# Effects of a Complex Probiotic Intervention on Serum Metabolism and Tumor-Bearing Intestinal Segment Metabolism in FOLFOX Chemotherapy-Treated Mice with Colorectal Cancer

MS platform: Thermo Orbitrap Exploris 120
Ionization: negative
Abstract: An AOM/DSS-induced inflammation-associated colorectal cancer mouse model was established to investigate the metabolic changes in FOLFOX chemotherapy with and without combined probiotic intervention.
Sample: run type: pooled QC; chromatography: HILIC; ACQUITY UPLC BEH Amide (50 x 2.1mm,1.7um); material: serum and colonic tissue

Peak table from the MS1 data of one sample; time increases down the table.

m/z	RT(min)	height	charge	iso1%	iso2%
1025.511	1.55	1.2e5	-	-	-
604.330	1.55	9.1e4	-	-	-
944.757	1.56	3.1e5	-	-	-
1032.347	1.56	2.8e5	-	-	-
1172.268	1.56	2.5e5	-	-	-
1170.770	1.56	2.2e5	-	-	-
929.261	1.56	2.0e5	-	-	-
890.007	1.56	1.8e5	2	105	-
1146.765	1.56	1.3e5	-	-	-
164.057	1.56	1.2e5	-	-	-
1019.005	1.56	1.1e5	-	-	-
917.009	1.58	2.4e5	-	-	-
1051.512	1.58	2.2e5	-	-	-
1077.016	1.58	2.2e5	-	-	-
1012.685	1.58	1.8e5	-	-	-
782.504	1.58	1.5e5	-	-	-
899.554	1.58	1.4e5	-	-	-
870.627	1.58	1.2e5	-	-	-
813.567	1.58	1.1e5	-	-	-
1011.513	1.58	1.1e5	-	-	-
819.004	1.58	1.0e5	-	-	-
942.262	1.58	1.0e5	2	138	-
472.276	1.58	8.7e4	-	-	-
980.676	1.59	5.2e5	-	-	-
305.053	1.59	3.5e5	-	-	-
930.759	1.59	3.3e5	2	91	-
1105.515	1.59	2.1e5	2	111	-
1055.340	1.59	1.7e5	-	-	-
1160.015	1.59	1.7e5	-	-	-
1009.761	1.59	1.7e5	-	-	-
640.330	1.59	1.6e5	-	-	-
920.003	1.59	1.4e5	-	-	-
930.008	1.59	1.4e5	-	-	-
137.024	1.59	1.3e5	-	-	-
517.322	1.59	1.3e5	-	-	-
943.011	1.60	5.8e5	-	-	-
1012.260	1.60	3.1e5	-	-	-
904.756	1.60	2.5e5	-	-	-
947.251	1.60	1.9e5	-	-	-
551.992	1.60	1.8e5	-	-	-
875.666	1.60	1.6e5	-	-	-
767.332	1.60	1.5e5	-	-	-
470.279	1.60	1.3e5	-	-	-
131.071	1.60	1.1e5	-	-	-
301.981	1.60	9.7e4	-	-	-
833.628	1.61	9.2e5	1	48	45
838.503	1.61	3.9e5	2	132	-
944.258	1.61	3.2e5	-	-	-
815.581	1.61	2.7e5	-	-	-
94.183	1.61	2.7e5	-	-	-
891.506	1.61	1.9e5	1	58	-
93.959	1.61	1.8e5	-	-	-
921.572	1.61	1.6e5	-	-	-
94.294	1.61	1.4e5	-	-	-
167.033	1.61	1.4e5	-	-	-
307.050	1.61	1.1e5	-	-	-
94.070	1.61	9.3e4	-	-	-
770.251	1.61	8.8e4	-	-	-
837.004	1.62	5.7e5	-	-	-
1017.342	1.62	4.5e5	-	-	-
932.755	1.62	2.6e5	-	-	-
1019.339	1.62	2.0e5	-	-	-
1145.267	1.62	1.8e5	-	-	-
903.588	1.62	1.6e5	-	-	-
798.661	1.62	1.2e5	-	-	-
623.329	1.62	1.2e5	-	-	-
799.508	1.62	1.1e5	-	-	-
971.508	1.62	1.0e5	-	-	-
795.637	1.62	9.7e4	-	-	-
905.599	1.63	2.7e5	1	49	56
919.504	1.63	2.4e5	-	-	-
730.499	1.63	2.3e5	-	-	-
1012.014	1.63	2.3e5	-	-	-
944.508	1.64	8.4e5	-	-	-
981.341	1.64	4.8e5	-	-	-
942.012	1.64	4.0e5	-	-	-
1173.267	1.64	1.6e5	-	-	-
291.208	1.64	1.5e5	-	-	-
916.010	1.64	1.4e5	-	-	-
689.554	1.64	1.3e5	-	-	-
1147.265	1.64	1.1e5	-	-	-
785.998	1.65	2.2e5	-	-	-
933.255	1.65	2.1e5	-	-	-
903.758	1.65	2.0e5	-	-	-
1049.017	1.65	1.7e5	-	-	-
1091.266	1.65	1.5e5	-	-	-
816.583	1.65	1.4e5	-	-	-
893.004	1.65	1.3e5	-	-	-
1063.267	1.65	1.2e5	-	-	-
783.503	1.66	2.3e5	-	-	-
1158.518	1.66	2.1e5	-	-	-
1144.768	1.66	2.0e5	-	-	-
1104.761	1.66	9.6e4	-	-	-
315.208	1.68	2.4e5	-	-	-
1107.011	1.68	2.3e5	-	-	-
317.224	1.68	2.2e5	-	-	-
945.007	1.69	9.3e5	1	90	-
946.505	1.69	5.9e5	1	58	-
837.504	1.69	4.0e5	-	-	-
1035.676	1.69	2.5e5	-	-	-
1172.767	1.69	2.1e5	-	-	-
1063.763	1.69	1.8e5	-	-	-
1092.264	1.69	1.5e5	-	-	-
202.108	1.70	1.9e6	-	-	-
81.948	1.70	1.4e6	-	-	-
579.388	1.70	1.1e6	-	-	-
117.055	1.70	1.1e6	-	-	-
1016.677	1.70	5.2e5	-	-	-
105.019	1.70	3.0e5	-	-	-
137.035	1.70	2.8e5	-	-	-
1018.674	1.70	2.8e5	-	-	-
840.997	1.70	2.7e5	2	164	-
918.009	1.70	2.5e5	-	-	-
1146.265	1.70	1.6e5	-	-	-
128.035	1.71	2.0e6	-	-	-
817.597	1.71	1.9e6	1	45	-
789.566	1.71	1.2e6	1	77	-
71.014	1.71	1.1e6	-	-	-
655.423	1.71	7.8e5	-	-	-
74.024	1.71	7.2e5	-	-	-
443.255	1.71	6.3e5	-	-	-
149.045	1.71	6.1e5	-	-	-
137.986	1.71	6.1e5	-	-	-
144.045	1.71	4.8e5	-	-	-
186.076	1.71	4.4e5	-	-	-
874.668	1.71	4.0e5	-	-	-
142.050	1.71	3.2e5	-	-	-
197.021	1.71	3.1e5	-	-	-
831.612	1.71	3.0e5	-	-	-
210.043	1.72	1.4e6	-	-	-
215.032	1.72	1.2e6	-	-	-
779.580	1.72	1.1e6	1	59	38
85.063	1.72	9.8e5	-	-	-
136.891	1.72	9.8e5	-	-	-
715.570	1.72	9.2e5	1	24	-
287.089	1.72	7.1e5	-	-	-
311.221	1.72	7.1e5	-	-	-
250.107	1.72	6.9e5	-	-	-
777.566	1.72	6.1e5	-	-	-
296.099	1.72	6.1e5	-	-	-
332.076	1.72	6.0e5	-	-	-
227.043	1.72	5.9e5	-	-	-
839.497	1.72	5.8e5	1	50	78
884.533	1.72	5.2e5	1	58	-
749.534	1.72	5.0e5	-	-	-
119.946	1.72	5.0e5	-	-	-
209.031	1.72	5.0e5	-	-	-
228.992	1.72	5.0e5	-	-	-
713.558	1.72	4.7e5	-	-	-
85.175	1.72	4.4e5	-	-	-
84.839	1.72	4.4e5	-	-	-
99.045	1.72	4.0e5	-	-	-
303.011	1.72	4.0e5	-	-	-
116.035	1.72	3.4e5	-	-	-
807.612	1.72	3.0e5	-	-	-
157.061	1.72	2.8e5	-	-	-
231.027	1.72	2.6e5	-	-	-
276.075	1.72	2.6e5	-	-	-
861.547	1.72	2.4e5	-	-	-
797.649	1.72	2.3e5	-	-	-
215.001	1.72	2.1e5	-	-	-
271.154	1.72	2.0e5	-	-	-
855.449	1.72	1.8e5	-	-	-
228.027	1.73	1.1e6	-	-	-
191.019	1.73	9.7e5	-	-	-
395.099	1.73	8.2e5	-	-	-
617.270	1.73	8.1e5	1	29	-
122.975	1.73	7.2e5	-	-	-
165.019	1.73	7.0e5	-	-	-
823.521	1.73	6.6e5	1	56	64
81.724	1.73	6.2e5	-	-	-
75.008	1.73	6.0e5	-	-	-
778.570	1.73	5.4e5	-	-	-
279.134	1.73	4.9e5	-	-	-
381.146	1.73	4.3e5	-	-	-
135.894	1.73	3.9e5	-	-	-
217.029	1.73	3.6e5	-	-	-
119.034	1.73	3.5e5	-	-	-
163.039	1.73	3.1e5	-	-	-
329.151	1.73	3.0e5	-	-	-
85.029	1.73	2.9e5	-	-	-
369.227	1.73	2.8e5	-	-	-
895.577	1.73	2.7e5	-	-	-
240.035	1.73	2.7e5	-	-	-
815.626	1.73	2.6e5	-	-	-
200.032	1.73	2.5e5	-	-	-
184.385	1.73	2.5e5	-	-	-
115.003	1.73	2.5e5	-	-	-
90.027	1.73	2.4e5	-	-	-
440.177	1.73	2.4e5	-	-	-
79.957	1.73	2.2e5	-	-	-
924.598	1.73	2.0e5	-	-	-
781.479	1.73	2.0e5	-	-	-
759.521	1.73	1.9e5	-	-	-
298.069	1.74	1.8e6	-	-	-
762.541	1.74	1.7e6	-	-	-
82.282	1.74	1.0e6	-	-	-
112.985	1.74	9.3e5	-	-	-
871.687	1.74	8.6e5	1	54	-
283.986	1.74	8.5e5	-	-	-
163.060	1.74	8.1e5	-	-	-
185.021	1.74	7.6e5	-	-	-
84.951	1.74	7.1e5	-	-	-
226.011	1.74	6.7e5	-	-	-
275.103	1.74	6.0e5	-	-	-
129.055	1.74	5.6e5	-	-	-
822.510	1.74	4.3e5	-	-	-
496.246	1.74	4.2e5	-	-	-
869.670	1.74	4.1e5	1	56	-
154.947	1.74	3.7e5	-	-	-
838.483	1.74	3.6e5	-	-	-
147.066	1.74	3.3e5	-	-	-
80.391	1.74	3.2e5	-	-	-
145.050	1.74	3.0e5	-	-	-
216.017	1.74	2.9e5	-	-	-
121.029	1.74	2.9e5	-	-	-
198.017	1.74	2.7e5	-	-	-
133.050	1.74	2.7e5	-	-	-
843.657	1.74	2.2e5	-	-	-
805.604	1.75	1.9e6	1	50	-
293.175	1.75	1.2e6	1	20	-
116.928	1.75	1.0e6	-	-	-
223.075	1.75	9.4e5	-	-	-
87.045	1.75	6.6e5	-	-	-
685.525	1.75	5.8e5	1	49	-
415.160	1.75	5.8e5	-	-	-
345.169	1.75	5.8e5	-	-	-
123.902	1.75	4.8e5	-	-	-
335.100	1.75	4.5e5	-	-	-
673.527	1.75	3.1e5	-	-	-
192.958	1.75	2.9e5	-	-	-
221.154	1.75	2.7e5	-	-	-
819.492	1.75	2.5e5	-	-	-
87.735	1.75	2.4e5	-	-	-
520.375	1.75	2.3e5	-	-	-
546.390	1.75	2.3e5	-	-	-
299.185	1.75	2.2e5	-	-	-
809.451	1.75	2.0e5	-	-	-
859.600	1.75	2.0e5	-	-	-
893.580	1.75	1.9e5	-	-	-
593.271	1.75	1.8e5	-	-	-
262.092	1.75	1.8e5	-	-	-
80.503	1.75	1.3e5	-	-	-
117.055	1.76	1.4e6	-	-	-
214.027	1.76	1.3e6	-	-	-
775.593	1.76	1.1e6	1	50	-
134.061	1.76	8.4e5	-	-	-
216.024	1.76	5.3e5	-	-	-
835.511	1.76	4.8e5	-	-	-
744.562	1.76	3.8e5	-	-	-
130.050	1.76	1.8e5	-	-	-
182.075	1.77	1.5e6	-	-	-
219.058	1.77	1.2e6	-	-	-
819.538	1.77	9.2e5	1	51	37
139.092	1.77	7.0e5	-	-	-
84.843	1.77	4.8e5	-	-	-
221.055	1.77	3.2e5	-	-	-
745.382	1.77	3.1e5	-	-	-
208.060	1.77	2.9e5	-	-	-
701.411	1.77	2.7e5	-	-	-
297.242	1.77	2.4e5	-	-	-
84.508	1.77	2.1e5	-	-	-
251.095	1.77	2.0e5	-	-	-
237.061	1.77	1.9e5	-	-	-
269.211	1.77	1.6e5	-	-	-
176.038	1.79	2.0e6	-	-	-
188.092	1.79	1.7e6	-	-	-
843.580	1.79	1.0e6	1	46	-
181.086	1.79	1.0e6	-	-	-
189.058	1.79	8.7e5	-	-	-
131.034	1.79	7.3e5	-	-	-
84.396	1.79	3.8e5	-	-	-
816.573	1.79	3.7e5	-	-	-
265.118	1.80	1.2e6	-	-	-
750.538	1.80	9.5e5	-	-	-
317.159	1.80	6.1e5	-	-	-
193.061	1.80	4.3e5	-	-	-
859.555	1.80	4.2e5	1	59	-
640.411	1.80	3.3e5	-	-	-
83.063	1.80	3.1e5	-	-	-
130.087	1.80	2.7e5	-	-	-
429.240	1.80	2.2e5	-	-	-
162.022	1.80	2.1e5	-	-	-
187.019	1.80	2.1e5	-	-	-
304.235	1.80	2.0e5	-	-	-
629.319	1.81	1.4e6	1	34	-
701.558	1.81	8.8e5	-	-	-
803.588	1.81	8.1e5	1	43	-
481.234	1.81	6.9e5	-	-	-
614.453	1.81	6.8e5	1	52	-
642.484	1.81	6.4e5	1	41	-
393.263	1.81	4.5e5	-	-	-
179.988	1.81	4.0e5	-	-	-
975.570	1.81	3.8e5	-	-	-
248.092	1.81	3.3e5	-	-	-
151.039	1.81	3.1e5	-	-	-
660.257	1.81	2.8e5	-	-	-
518.359	1.81	2.7e5	-	-	-
669.445	1.81	2.5e5	-	-	-
112.015	1.81	2.5e5	-	-	-
334.160	1.81	1.8e5	-	-	-
154.036	1.81	1.8e5	-	-	-
116.071	1.81	1.6e5	-	-	-
605.319	1.82	2.0e6	1	35	-
492.344	1.82	1.5e6	1	30	-
666.469	1.82	1.4e6	1	40	-
457.234	1.82	1.3e6	-	-	-
115.040	1.82	1.2e6	-	-	-
642.426	1.82	1.1e6	1	39	44
193.050	1.82	9.1e5	-	-	-
1101.655	1.82	8.9e5	1	62	50
580.393	1.82	7.9e5	-	-	-
624.386	1.82	5.7e5	-	-	-
139.037	1.82	5.0e5	-	-	-
566.321	1.82	5.0e5	-	-	-
463.281	1.82	4.1e5	-	-	-
634.262	1.82	4.1e5	-	-	-
76.970	1.82	4.0e5	-	-	-
588.437	1.82	3.2e5	-	-	-
215.023	1.82	3.1e5	-	-	-
614.275	1.82	3.0e5	-	-	-
628.409	1.82	2.9e5	-	-	-
187.097	1.82	2.8e5	-	-	-
652.233	1.82	2.6e5	-	-	-
145.014	1.82	2.3e5	-	-	-
307.094	1.82	1.9e5	-	-	-
619.289	1.82	1.9e5	-	-	-
573.351	1.82	1.9e5	-	-	-
646.370	1.82	1.8e5	-	-	-
508.338	1.83	1.9e6	-	-	-
1081.687	1.83	1.3e6	-	-	-
529.299	1.83	9.0e5	-	-	-
146.965	1.83	8.6e5	-	-	-
97.040	1.83	5.7e5	-	-	-
459.251	1.83	5.3e5	-	-	-
177.040	1.83	5.2e5	-	-	-
1083.692	1.83	4.9e5	-	-	-
131.071	1.83	4.8e5	-	-	-
1099.640	1.83	4.5e5	-	-	-
587.356	1.83	4.4e5	-	-	-
632.265	1.83	3.9e5	-	-	-
119.016	1.83	3.8e5	-	-	-
636.259	1.83	3.6e5	-	-	-
401.208	1.83	3.5e5	-	-	-
664.452	1.83	3.4e5	-	-	-
259.012	1.83	3.2e5	-	-	-
796.368	1.83	2.9e5	-	-	-
643.310	1.83	2.5e5	-	-	-
684.347	1.83	2.5e5	-	-	-
517.255	1.83	2.5e5	-	-	-
620.355	1.83	2.2e5	-	-	-
272.088	1.83	1.9e5	-	-	-
325.079	1.83	1.9e5	-	-	-
865.647	1.83	1.9e5	-	-	-
193.001	1.83	1.7e5	-	-	-
607.378	1.83	1.7e5	-	-	-
1079.667	1.84	1.9e6	1	51	-
1075.635	1.84	1.4e6	1	86	-
506.324	1.84	1.1e6	-	-	-
612.259	1.84	8.6e5	1	30	38
514.305	1.84	6.5e5	1	33	31
1074.627	1.84	5.4e5	-	-	-
640.334	1.84	4.0e5	-	-	-
628.232	1.84	3.9e5	-	-	-
576.285	1.84	2.7e5	-	-	-
639.278	1.84	2.1e5	-	-	-
1106.746	1.84	1.8e5	-	-	-
311.167	1.84	1.5e5	-	-	-
1048.641	1.84	1.4e5	-	-	-
409.234	1.85	1.8e6	1	26	-
538.350	1.85	1.2e6	1	32	-
273.170	1.85	1.2e6	-	-	-
544.316	1.85	1.1e6	1	35	38
638.438	1.85	1.1e6	1	37	-
182.012	1.85	5.9e5	-	-	-
614.395	1.85	5.7e5	-	-	-
622.371	1.85	4.5e5	1	46	-
216.123	1.85	3.9e5	-	-	-
652.454	1.85	3.5e5	-	-	-
571.334	1.85	2.7e5	-	-	-
134.865	1.85	2.1e5	-	-	-
616.392	1.85	2.0e5	-	-	-
241.216	1.85	1.9e5	-	-	-
889.696	1.85	1.6e5	-	-	-
660.347	1.86	1.2e6	1	36	-
588.259	1.86	6.6e5	1	32	75
636.303	1.86	6.1e5	1	38	-
604.233	1.86	5.3e5	-	-	-
99.008	1.86	4.8e5	-	-	-
113.024	1.86	4.0e5	-	-	-
608.355	1.86	3.5e5	-	-	-
652.277	1.86	3.2e5	-	-	-
606.231	1.86	3.2e5	-	-	-
983.641	1.86	2.9e5	-	-	-
494.323	1.86	2.8e5	-	-	-
630.228	1.86	2.7e5	-	-	-
615.277	1.86	2.3e5	-	-	-
928.568	1.86	2.3e5	-	-	-
127.948	1.86	1.9e5	-	-	-
87.008	1.87	1.7e6	-	-	-
